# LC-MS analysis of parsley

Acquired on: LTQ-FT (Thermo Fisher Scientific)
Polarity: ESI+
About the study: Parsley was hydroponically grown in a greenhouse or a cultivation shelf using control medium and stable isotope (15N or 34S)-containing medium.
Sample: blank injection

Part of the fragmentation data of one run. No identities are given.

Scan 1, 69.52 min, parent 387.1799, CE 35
119.0072 (19), 127.0586 (20), 132.8289 (9), 197.0736 (7), 230.9786 (8), 232.8913 (8), 257.1207 (7), 263.1027 (27), 265.1749 (21), 281.2693 (33), 317.1292 (7), 331.2340 (7), 341.0332 (16), 345.8572 (11), 359.1444 (10), 369.3286 (100), 375.2421 (15), 378.2147 (13)

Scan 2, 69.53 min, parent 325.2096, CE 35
169.0133 (2), 171.0498 (2), 211.9183 (4), 213.0697 (4), 229.1888 (2), 268.1533 (70), 269.1652 (100), 307.2008 (18)

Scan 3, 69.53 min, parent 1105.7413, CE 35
833.3505 (85), 841.7407 (100), 934.2800 (50)

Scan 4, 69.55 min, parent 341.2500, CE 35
307.2803 (5), 324.7072 (25), 325.3163 (100)

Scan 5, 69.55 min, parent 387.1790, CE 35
118.9824 (15), 126.8754 (18), 141.0445 (5), 195.0557 (7), 203.0960 (5), 245.0724 (6), 255.0188 (13), 263.2618 (36), 265.0450 (17), 281.1724 (64), 315.1280 (6), 337.3046 (11), 340.7735 (8), 351.1859 (7), 355.3867 (9), 357.3708 (18), 366.6727 (20), 369.2837 (100)

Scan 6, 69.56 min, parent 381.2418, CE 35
179.0960 (2), 210.2490 (2), 267.0343 (2), 321.1241 (2), 340.1431 (5), 340.7990 (2), 357.9403 (4), 361.7631 (3), 362.7688 (15), 363.3960 (100), 364.3962 (2), 372.0679 (3)

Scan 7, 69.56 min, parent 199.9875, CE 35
82.9870 (3), 96.0628 (3), 97.0821 (3), 108.1052 (3), 158.9160 (100), 182.1260 (3)

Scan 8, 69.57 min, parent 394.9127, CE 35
335.3415 (4), 337.3343 (2), 359.2838 (3), 367.2574 (3), 376.3413 (27), 377.2648 (100)

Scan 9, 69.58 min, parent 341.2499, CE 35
307.2964 (5), 325.2906 (100)

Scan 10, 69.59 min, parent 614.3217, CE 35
317.2425 (15), 353.4022 (23), 421.1387 (19), 472.7314 (23), 482.5362 (16), 485.8113 (19), 493.8292 (14), 495.8017 (14), 519.6932 (21), 520.6505 (14), 525.8071 (24), 568.0945 (46), 572.0526 (40), 590.7061 (12), 595.4538 (25), 596.2778 (100), 605.2459 (19), 606.3293 (25)

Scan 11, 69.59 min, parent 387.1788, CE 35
126.9847 (12), 157.0858 (6), 202.1781 (7), 226.1324 (8), 232.0975 (6), 255.1536 (8), 262.9665 (30), 273.3387 (8), 281.0040 (21), 313.1864 (7), 314.8725 (9), 341.0652 (21), 345.2115 (11), 351.1672 (7), 359.2566 (12), 366.2334 (8), 368.3706 (17), 369.3070 (100)

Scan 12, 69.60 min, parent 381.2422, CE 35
267.1863 (3), 321.3917 (3), 323.1093 (6), 335.1351 (5), 339.7880 (9), 345.0328 (3), 353.2073 (3), 361.0697 (2), 362.7063 (12), 363.3645 (100), 364.3024 (5)
